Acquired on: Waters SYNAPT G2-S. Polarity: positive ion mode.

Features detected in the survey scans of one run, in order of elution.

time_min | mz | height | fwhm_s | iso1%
18.62 | 479.743 | 3.6e2 | 100 | -
18.62 | 492.779 | 3.1e2 | 38 | -
18.62 | 484.763 | 2.9e2 | 85 | -
18.62 | 475.809 | 2.6e2 | 84 | -
18.62 | 310.866 | 2.5e2 | 89 | -
18.62 | 384.805 | 2.4e2 | 43 | -
18.62 | 487.766 | 2.3e2 | 28 | -
18.62 | 375.811 | 1.9e2 | 35 | -
18.62 | 446.774 | 1.6e2 | 28 | -
18.70 | 345.854 | 5.9e2 | 42 | -
18.70 | 334.822 | 4.7e2 | 60 | -
18.70 | 360.881 | 4.6e2 | 44 | -
18.70 | 308.867 | 4.2e2 | 37 | -
18.70 | 395.793 | 4.1e2 | 37 | -
18.70 | 501.760 | 2.4e2 | 46 | -
18.70 | 445.802 | 2.4e2 | 67 | -
18.76 | 385.839 | 9.0e2 | 31 | -
18.76 | 402.807 | 6.6e2 | 128 | -
18.76 | 318.853 | 4.5e2 | 48 | -
18.76 | 418.771 | 3.7e2 | 28 | -
18.76 | 404.808 | 2.9e2 | 59 | -
18.76 | 470.762 | 2.6e2 | 34 | -
18.76 | 262.855 | 2.4e2 | 45 | -
18.76 | 375.850 | 2.4e2 | 51 | -
18.76 | 418.880 | 2.4e2 | 22 | -
18.76 | 545.728 | 1.8e2 | 31 | -
18.76 | 242.925 | 1.4e2 | 44 | -
18.76 | 413.795 | 1.2e2 | 42 | -
18.84 | 309.862 | 4.2e2 | 69 | -
18.84 | 336.860 | 2.6e2 | 52 | -
18.84 | 457.773 | 1.9e2 | 28 | -
18.90 | 439.792 | 5.1e2 | 103 | -
18.90 | 456.756 | 3.4e2 | 38 | -
18.90 | 417.779 | 3.2e2 | 60 | -
18.90 | 467.791 | 3.0e2 | 116 | -
18.90 | 441.295 | 2.6e2 | 23 | -
18.90 | 291.858 | 2.4e2 | 61 | -
18.90 | 553.751 | 2.4e2 | 64 | -
18.90 | 285.887 | 2.3e2 | 40 | -
18.90 | 537.777 | 1.9e2 | 35 | -
